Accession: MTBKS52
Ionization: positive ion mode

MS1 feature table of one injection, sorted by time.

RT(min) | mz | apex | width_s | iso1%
17.16 | 105.961 | 1.4e1 | 6 | -
17.17 | 419.317 | 4.2e1 | 14 | -
17.17 | 642.600 | 3.5e1 | 3 | 54
17.17 | 673.644 | 3.1e1 | 5 | -
17.17 | 659.613 | 3.0e1 | 5 | -
17.17 | 631.597 | 2.9e1 | 7 | -
17.17 | 702.697 | 2.8e1 | 7 | -
17.17 | 527.437 | 1.6e1 | 7 | -
17.17 | 158.967 | 1.3e1 | 9 | -
17.17 | 732.743 | 1.3e1 | 4 | -
17.17 | 554.462 | 1.3e1 | 4 | -
17.17 | 620.465 | 1.1e1 | 7 | -
17.17 | 616.592 | 4.2e1 | 6 | -
17.17 | 658.635 | 3.8e1 | 15 | -
17.17 | 429.317 | 3.5e1 | 6 | -
17.17 | 721.518 | 3.3e1 | 10 | -
17.17 | 731.503 | 2.9e1 | 4 | -
17.17 | 575.534 | 2.7e1 | 4 | -
17.17 | 726.686 | 1.5e1 | 4 | -
17.17 | 541.551 | 1.4e1 | 6 | -
17.18 | 660.643 | 4.3e1 | 4 | -
17.18 | 844.638 | 3.8e1 | 6 | -
17.18 | 1347.896 | 3.6e1 | 4 | 89
17.18 | 707.506 | 3.5e1 | 3 | -
17.18 | 663.667 | 3.0e1 | 9 | -
17.18 | 682.489 | 1.7e1 | 3 | -
17.18 | 746.737 | 1.7e1 | 3 | -
17.19 | 549.519 | 4.5e1 | 11 | -
17.19 | 548.522 | 4.1e1 | 16 | -
17.19 | 689.699 | 1.6e1 | 4 | -
17.19 | 512.426 | 1.5e1 | 10 | -
17.19 | 407.334 | 1.3e1 | 4 | -
17.19 | 681.722 | 1.2e1 | 5 | -
17.20 | 487.376 | 3.3e1 | 6 | -
17.20 | 518.465 | 2.2e1 | 7 | -
17.20 | 424.367 | 1.4e1 | 7 | -
17.21 | 633.614 | 3.7e1 | 15 | -
17.21 | 804.579 | 2.4e1 | 6 | -
17.21 | 265.970 | 2.3e1 | 7 | -
17.21 | 677.472 | 1.6e1 | 9 | -
17.21 | 576.413 | 1.2e1 | 4 | -
17.22 | 357.267 | 4.7e1 | 6 | -
17.22 | 672.648 | 4.5e1 | 11 | -
17.22 | 553.557 | 4.1e1 | 12 | -
17.22 | 605.586 | 3.7e1 | 6 | -
17.22 | 523.497 | 3.2e1 | 6 | -
17.22 | 508.487 | 3.0e1 | 5 | -
17.22 | 597.618 | 2.9e1 | 3 | -
17.22 | 103.960 | 2.7e1 | 10 | -
17.22 | 658.524 | 2.3e1 | 4 | -
17.22 | 480.460 | 2.1e1 | 13 | -
17.22 | 645.627 | 2.0e1 | 5 | -
17.22 | 457.343 | 2.0e1 | 4 | -
17.22 | 655.592 | 1.9e1 | 3 | -
17.23 | 595.594 | 4.2e1 | 8 | -
17.23 | 690.676 | 4.2e1 | 5 | -
17.23 | 561.513 | 3.6e1 | 4 | -
17.23 | 637.655 | 3.5e1 | 6 | -
17.23 | 692.707 | 3.4e1 | 7 | -
17.23 | 313.239 | 3.0e1 | 5 | -
17.23 | 385.301 | 3.0e1 | 9 | -
17.23 | 444.335 | 1.8e1 | 5 | -
17.23 | 928.574 | 1.7e1 | 6 | -
17.23 | 499.521 | 1.0e1 | 3 | -
17.23 | 607.601 | 4.7e1 | 15 | -
17.23 | 563.532 | 4.2e1 | 12 | -
17.23 | 684.650 | 2.5e1 | 5 | -
17.23 | 511.501 | 2.2e1 | 4 | -
17.23 | 528.552 | 1.9e1 | 4 | -
17.23 | 490.448 | 1.5e1 | 5 | -
17.23 | 173.086 | 9.1e0 | 4 | -
17.23 | 477.420 | 9.1e0 | 4 | -
17.24 | 522.504 | 4.4e1 | 27 | -
17.24 | 651.668 | 4.2e1 | 8 | -
17.24 | 704.713 | 3.6e1 | 4 | -
17.24 | 702.676 | 3.3e1 | 5 | -
17.24 | 575.524 | 3.1e1 | 3 | -
17.24 | 102.095 | 2.3e1 | 13 | -
17.24 | 541.562 | 2.0e1 | 6 | -
17.24 | 653.689 | 2.0e1 | 4 | -
17.24 | 366.322 | 1.8e1 | 3 | -
17.24 | 475.394 | 1.4e1 | 6 | -
17.25 | 666.681 | 4.1e1 | 8 | -
17.25 | 401.292 | 3.4e1 | 4 | -
17.25 | 129.993 | 2.1e1 | 13 | -
17.25 | 506.469 | 2.0e1 | 8 | -
17.25 | 341.271 | 2.0e1 | 5 | -
17.25 | 767.540 | 1.6e1 | 4 | -
17.26 | 628.573 | 3.8e1 | 6 | -
17.26 | 684.202 | 3.4e1 | 3 | -
17.26 | 698.232 | 3.3e1 | 7 | -
17.26 | 567.571 | 3.3e1 | 4 | -
17.26 | 419.328 | 3.2e1 | 4 | -
17.26 | 685.201 | 3.0e1 | 5 | -
17.26 | 520.492 | 2.8e1 | 15 | -
17.26 | 429.324 | 2.7e1 | 4 | -
17.26 | 570.590 | 2.5e1 | 4 | -
17.26 | 707.487 | 2.2e1 | 5 | -
17.26 | 479.424 | 1.6e1 | 3 | -
17.27 | 558.508 | 2.9e1 | 9 | -
17.27 | 853.462 | 2.4e1 | 8 | -
17.27 | 509.481 | 2.4e1 | 7 | -
17.27 | 699.222 | 2.4e1 | 5 | -
17.27 | 532.488 | 2.3e1 | 5 | -
17.27 | 700.227 | 1.9e1 | 7 | -
17.27 | 495.474 | 1.9e1 | 6 | -
17.28 | 623.630 | 4.1e1 | 5 | -
17.28 | 588.548 | 3.9e1 | 9 | -
17.28 | 445.318 | 3.8e1 | 9 | -
17.28 | 619.602 | 3.7e1 | 20 | -
17.28 | 601.537 | 3.5e1 | 7 | -
17.28 | 510.500 | 3.4e1 | 5 | -
17.28 | 600.557 | 3.0e1 | 3 | -
17.28 | 677.673 | 2.8e1 | 6 | -
17.28 | 533.484 | 2.4e1 | 5 | -
17.28 | 569.582 | 2.4e1 | 8 | -
17.28 | 173.086 | 9.1e0 | 4 | -
17.28 | 614.580 | 3.0e1 | 7 | -
17.28 | 535.507 | 2.9e1 | 7 | -
17.28 | 507.477 | 2.1e1 | 7 | -
17.28 | 740.717 | 1.4e1 | 6 | -
17.28 | 111.023 | 1.2e1 | 11 | -
17.28 | 336.308 | 9.1e0 | 5 | -
17.29 | 645.604 | 3.5e1 | 5 | -
17.29 | 102.130 | 3.4e1 | 40 | -
17.29 | 556.576 | 2.9e1 | 7 | -
17.29 | 585.494 | 2.4e1 | 4 | -
17.29 | 519.455 | 2.3e1 | 5 | -
17.29 | 112.090 | 2.1e1 | 5 | -
17.29 | 730.702 | 1.9e1 | 4 | -
17.29 | 758.767 | 1.2e1 | 6 | -
17.30 | 616.570 | 4.6e1 | 4 | -
17.30 | 605.578 | 4.2e1 | 6 | -
17.30 | 597.627 | 2.8e1 | 15 | -
17.30 | 525.530 | 2.7e1 | 6 | -
17.30 | 557.471 | 2.5e1 | 6 | -
17.30 | 473.361 | 2.1e1 | 5 | -
17.30 | 713.692 | 1.5e1 | 3 | -
17.31 | 512.521 | 3.9e1 | 12 | -
17.31 | 563.530 | 3.7e1 | 5 | -
17.31 | 217.109 | 3.3e1 | 22 | -
17.31 | 521.487 | 2.9e1 | 10 | -
17.31 | 747.543 | 2.6e1 | 4 | -
17.31 | 371.276 | 2.1e1 | 4 | -
17.31 | 514.536 | 1.9e1 | 4 | -
17.31 | 408.373 | 1.8e1 | 13 | -
17.31 | 685.213 | 1.7e1 | 4 | -
17.31 | 440.369 | 1.6e1 | 6 | -
17.32 | 593.584 | 4.4e1 | 11 | -
17.32 | 526.535 | 4.1e1 | 7 | -
17.32 | 577.546 | 3.7e1 | 5 | -
17.32 | 633.620 | 3.5e1 | 6 | -
17.32 | 709.533 | 3.3e1 | 3 | -
17.32 | 555.578 | 2.7e1 | 16 | -
17.32 | 575.417 | 2.3e1 | 14 | -
17.32 | 462.419 | 1.1e1 | 3 | -
17.33 | 751.543 | 4.7e1 | 3 | -
17.33 | 548.523 | 4.6e1 | 6 | -
17.33 | 704.699 | 3.9e1 | 7 | -
17.33 | 413.276 | 3.5e1 | 8 | -
17.33 | 443.340 | 3.5e1 | 5 | -
17.33 | 603.554 | 3.0e1 | 5 | -
17.33 | 645.621 | 2.4e1 | 4 | -
17.33 | 485.378 | 1.4e1 | 2 | -
17.33 | 692.511 | 1.4e1 | 5 | -
17.34 | 621.615 | 4.3e1 | 21 | -
17.34 | 553.553 | 3.7e1 | 3 | -
17.34 | 611.639 | 3.5e1 | 10 | -
17.34 | 584.613 | 2.9e1 | 10 | -
17.34 | 657.594 | 2.8e1 | 8 | -
17.34 | 627.576 | 2.5e1 | 11 | -
17.34 | 480.452 | 1.5e1 | 3 | -
17.34 | 366.329 | 1.3e1 | 8 | -
17.34 | 691.520 | 3.6e1 | 4 | -
17.34 | 512.518 | 3.4e1 | 4 | -
17.34 | 498.514 | 2.6e1 | 5 | -
17.34 | 571.485 | 2.4e1 | 3 | -
17.34 | 718.742 | 1.9e1 | 5 | -
17.34 | 939.615 | 1.7e1 | 5 | -
17.34 | 422.386 | 1.1e1 | 3 | -
17.35 | 146.986 | 3.8e1 | 25 | -
17.35 | 581.581 | 3.3e1 | 5 | -
17.35 | 136.024 | 1.2e1 | 3 | -
17.36 | 672.643 | 4.6e1 | 15 | -
17.36 | 537.515 | 4.2e1 | 8 | -
17.36 | 601.548 | 3.1e1 | 11 | -
17.36 | 570.601 | 2.7e1 | 5 | -
17.36 | 770.599 | 2.7e1 | 5 | -
17.36 | 102.132 | 2.6e1 | 10 | -
17.36 | 528.433 | 2.4e1 | 14 | -
17.37 | 524.516 | 4.6e1 | 5 | -
17.37 | 574.541 | 4.5e1 | 6 | 60
17.37 | 616.580 | 4.1e1 | 3 | -
17.37 | 607.607 | 3.8e1 | 4 | -
17.37 | 526.543 | 3.6e1 | 4 | -
17.37 | 532.491 | 2.8e1 | 5 | -
17.37 | 661.649 | 2.6e1 | 9 | -
17.37 | 559.505 | 2.4e1 | 6 | -
17.37 | 441.315 | 2.4e1 | 6 | -
17.37 | 684.648 | 2.3e1 | 5 | -
17.37 | 509.493 | 2.2e1 | 14 | -
17.37 | 597.511 | 2.1e1 | 6 | -
17.37 | 478.431 | 1.7e1 | 8 | -
17.37 | 396.343 | 1.4e1 | 5 | -
17.37 | 733.758 | 1.1e1 | 3 | -
17.38 | 603.561 | 4.0e1 | 4 | -
17.38 | 561.509 | 3.3e1 | 4 | -
17.38 | 702.680 | 3.2e1 | 8 | -
17.38 | 730.731 | 2.5e1 | 9 | -
17.38 | 667.700 | 1.9e1 | 8 | -
17.38 | 954.631 | 1.5e1 | 5 | -
17.38 | 105.957 | 1.2e1 | 4 | -
17.39 | 644.623 | 4.5e1 | 4 | -
17.39 | 652.673 | 4.0e1 | 6 | -
17.39 | 623.641 | 3.6e1 | 25 | -
17.39 | 129.989 | 2.0e1 | 7 | -
17.39 | 722.769 | 1.2e1 | 6 | -
17.39 | 547.498 | 3.5e1 | 12 | -
17.39 | 959.572 | 3.2e1 | 6 | -
17.39 | 645.600 | 3.0e1 | 4 | -
17.39 | 553.548 | 2.9e1 | 6 | -
17.39 | 542.565 | 2.5e1 | 5 | -
17.39 | 712.672 | 2.4e1 | 7 | -
17.39 | 533.475 | 2.3e1 | 6 | -
17.39 | 391.291 | 1.9e1 | 4 | -
17.39 | 355.293 | 1.8e1 | 6 | -
17.39 | 341.269 | 1.8e1 | 6 | -
17.39 | 497.490 | 1.7e1 | 5 | -
17.39 | 547.390 | 1.2e1 | 6 | -
17.40 | 567.582 | 3.3e1 | 6 | -
17.40 | 642.594 | 3.2e1 | 5 | -
17.40 | 581.589 | 3.0e1 | 4 | -
17.40 | 692.710 | 2.9e1 | 3 | -
17.40 | 659.616 | 2.7e1 | 4 | -
17.40 | 716.703 | 2.4e1 | 2 | -
17.40 | 557.479 | 2.1e1 | 3 | -
17.40 | 226.963 | 1.9e1 | 4 | -
17.40 | 236.983 | 1.6e1 | 3 | -
17.40 | 530.465 | 1.5e1 | 4 | -
17.41 | 534.504 | 3.8e1 | 5 | -
17.41 | 670.617 | 3.2e1 | 5 | -
17.41 | 535.505 | 3.0e1 | 13 | -
17.41 | 102.091 | 3.0e1 | 10 | -
17.41 | 487.380 | 2.8e1 | 6 | -
17.41 | 331.216 | 1.4e1 | 4 | -
17.42 | 357.265 | 4.3e1 | 8 | -
17.42 | 656.606 | 3.7e1 | 13 | -
17.42 | 544.485 | 2.4e1 | 7 | -
17.42 | 583.606 | 2.4e1 | 6 | -
17.42 | 724.686 | 1.4e1 | 8 | -
17.43 | 589.543 | 3.8e1 | 5 | -
17.43 | 560.520 | 3.7e1 | 11 | -
17.43 | 599.533 | 3.3e1 | 4 | -
17.43 | 577.552 | 3.3e1 | 7 | -
17.43 | 561.518 | 3.2e1 | 3 | -
17.43 | 496.488 | 2.4e1 | 4 | -
17.43 | 598.635 | 2.1e1 | 3 | -
17.43 | 545.483 | 2.0e1 | 5 | -
17.44 | 751.528 | 3.8e1 | 11 | -
17.44 | 677.669 | 3.3e1 | 3 | -
17.44 | 933.527 | 2.4e1 | 4 | -
17.44 | 542.461 | 1.7e1 | 7 | -
17.44 | 111.021 | 1.1e1 | 4 | -
17.45 | 595.598 | 4.4e1 | 9 | -
17.45 | 745.425 | 4.2e1 | 2 | -
17.45 | 720.735 | 1.7e1 | 3 | -
17.45 | 678.689 | 4.1e1 | 19 | -
17.45 | 645.610 | 2.5e1 | 5 | -
17.45 | 339.358 | 2.0e1 | 4 | -
17.45 | 415.312 | 1.8e1 | 4 | -
17.45 | 714.482 | 1.7e1 | 3 | -
17.46 | 548.522 | 4.6e1 | 3 | -
17.46 | 489.359 | 3.7e1 | 4 | -
17.46 | 696.644 | 2.1e1 | 6 | -
17.46 | 519.458 | 1.5e1 | 3 | -
17.47 | 551.539 | 3.7e1 | 14 | -
17.47 | 617.578 | 3.2e1 | 3 | -
17.47 | 675.673 | 3.0e1 | 14 | -
17.47 | 708.704 | 2.6e1 | 4 | -
17.47 | 670.636 | 2.5e1 | 7 | -
17.48 | 593.580 | 4.5e1 | 4 | -
17.48 | 708.517 | 4.3e1 | 4 | -
17.48 | 668.599 | 2.9e1 | 5 | -
17.48 | 547.505 | 2.7e1 | 5 | -
17.48 | 667.690 | 2.5e1 | 5 | -
17.48 | 627.557 | 2.1e1 | 9 | -
17.48 | 327.251 | 1.8e1 | 3 | -
17.48 | 505.442 | 1.6e1 | 5 | -
17.48 | 527.534 | 1.6e1 | 4 | -
17.49 | 763.544 | 3.2e1 | 6 | -
17.49 | 680.698 | 2.9e1 | 5 | -
17.49 | 598.523 | 2.7e1 | 4 | -
17.49 | 484.485 | 2.3e1 | 4 | -
17.49 | 675.538 | 2.0e1 | 4 | -
17.49 | 733.574 | 1.9e1 | 5 | -
17.50 | 600.545 | 3.8e1 | 4 | -
17.50 | 549.522 | 3.7e1 | 14 | -
17.50 | 702.693 | 3.4e1 | 6 | -
17.50 | 661.654 | 3.1e1 | 5 | -
17.50 | 577.555 | 4.5e1 | 4 | -
17.50 | 690.686 | 4.3e1 | 11 | -
17.50 | 526.537 | 4.2e1 | 9 | -
17.50 | 563.530 | 4.1e1 | 6 | -
17.50 | 628.586 | 3.9e1 | 14 | -
17.50 | 666.684 | 3.8e1 | 8 | -
17.50 | 607.614 | 3.8e1 | 5 | -
17.50 | 443.336 | 3.1e1 | 12 | -
17.50 | 530.461 | 2.1e1 | 3 | -
17.50 | 962.606 | 1.6e1 | 3 | -
17.50 | 514.548 | 1.5e1 | 4 | -
17.50 | 425.376 | 1.2e1 | 3 | -
17.51 | 524.515 | 4.1e1 | 11 | -
17.51 | 146.983 | 3.2e1 | 4 | -
17.51 | 677.684 | 3.0e1 | 11 | -
17.51 | 698.636 | 2.9e1 | 5 | -
17.51 | 585.510 | 2.7e1 | 7 | -
17.51 | 598.634 | 2.6e1 | 7 | -
17.51 | 718.707 | 2.5e1 | 8 | -
17.51 | 519.467 | 2.4e1 | 25 | -
17.51 | 680.575 | 1.6e1 | 5 | -
17.52 | 658.621 | 4.4e1 | 8 | -
17.52 | 533.477 | 2.1e1 | 4 | -
17.52 | 960.577 | 1.9e1 | 4 | -
17.53 | 313.240 | 3.8e1 | 5 | -
17.53 | 520.480 | 3.5e1 | 6 | -
17.53 | 649.654 | 3.1e1 | 6 | -
17.53 | 643.601 | 2.4e1 | 4 | -
17.53 | 654.592 | 2.2e1 | 6 | -
17.53 | 399.304 | 2.0e1 | 3 | -
17.53 | 393.310 | 1.8e1 | 4 | -
17.54 | 574.533 | 4.5e1 | 16 | -
17.54 | 635.626 | 4.2e1 | 8 | -
17.54 | 496.493 | 2.9e1 | 8 | -
17.54 | 626.660 | 2.4e1 | 4 | -
17.54 | 557.466 | 2.3e1 | 5 | -
17.54 | 498.512 | 2.1e1 | 9 | -
17.54 | 673.650 | 2.0e1 | 8 | -
17.54 | 410.359 | 1.8e1 | 3 | -
17.55 | 674.664 | 4.7e1 | 12 | -
17.55 | 609.608 | 4.7e1 | 7 | -
17.55 | 611.637 | 2.8e1 | 4 | -
17.55 | 547.489 | 2.6e1 | 5 | -
17.55 | 468.456 | 1.9e1 | 8 | -
17.55 | 555.583 | 1.8e1 | 5 | -
17.55 | 719.732 | 1.5e1 | 8 | -
17.55 | 565.546 | 4.0e1 | 9 | -
17.55 | 615.564 | 3.0e1 | 5 | -
17.55 | 679.689 | 2.6e1 | 4 | -
17.55 | 543.457 | 2.3e1 | 5 | -
17.55 | 112.088 | 2.2e1 | 7 | -
17.55 | 341.277 | 2.1e1 | 5 | -
17.55 | 473.352 | 2.1e1 | 4 | -
17.55 | 556.476 | 2.0e1 | 7 | -
17.56 | 644.613 | 4.8e1 | 4 | -
17.56 | 575.528 | 4.3e1 | 25 | -
17.56 | 536.524 | 4.2e1 | 7 | -
17.56 | 686.666 | 3.6e1 | 7 | -
17.56 | 561.509 | 3.6e1 | 9 | -
17.56 | 612.548 | 3.0e1 | 6 | -
17.56 | 523.503 | 2.4e1 | 5 | -
17.56 | 570.501 | 2.3e1 | 3 | -
17.56 | 511.505 | 2.3e1 | 4 | -
17.56 | 570.607 | 2.1e1 | 4 | -
17.56 | 518.483 | 2.0e1 | 7 | -
17.56 | 611.527 | 2.0e1 | 4 | -
17.57 | 563.534 | 3.8e1 | 7 | -
17.57 | 573.506 | 2.7e1 | 5 | -
17.57 | 703.681 | 2.3e1 | 6 | -
17.57 | 505.459 | 2.2e1 | 4 | -
17.57 | 273.172 | 2.0e1 | 5 | -
17.57 | 457.359 | 1.2e1 | 5 | -
17.58 | 567.554 | 3.5e1 | 4 | -
17.58 | 385.301 | 3.3e1 | 11 | -
17.58 | 102.131 | 3.2e1 | 6 | -
17.58 | 716.703 | 2.4e1 | 4 | -
17.58 | 542.452 | 1.4e1 | 5 | -
17.58 | 124.091 | 1.3e1 | 5 | -
17.59 | 642.607 | 3.3e1 | 9 | -
17.59 | 569.594 | 2.2e1 | 7 | -
17.59 | 541.562 | 2.0e1 | 4 | -
17.59 | 599.628 | 1.2e1 | 6 | -
17.60 | 401.293 | 4.4e1 | 27 | -
17.60 | 145.989 | 3.9e1 | 3 | -
17.60 | 587.530 | 3.5e1 | 3 | -
17.60 | 600.556 | 3.1e1 | 5 | -
17.60 | 487.371 | 2.9e1 | 10 | -
17.60 | 507.461 | 2.0e1 | 4 | -
17.60 | 650.460 | 1.1e1 | 5 | -
17.61 | 676.661 | 4.0e1 | 6 | -
17.61 | 565.554 | 3.7e1 | 6 | -
17.61 | 546.506 | 2.9e1 | 15 | -
17.61 | 532.481 | 2.7e1 | 3 | -
17.61 | 798.539 | 2.4e1 | 6 | -
17.61 | 705.530 | 2.1e1 | 4 | -
17.61 | 147.989 | 2.0e1 | 5 | -
17.61 | 682.634 | 1.9e1 | 5 | -
17.61 | 595.604 | 3.7e1 | 5 | -
17.61 | 473.357 | 2.2e1 | 6 | -
17.61 | 135.010 | 1.9e1 | 4 | -
17.61 | 962.604 | 1.3e1 | 5 | -
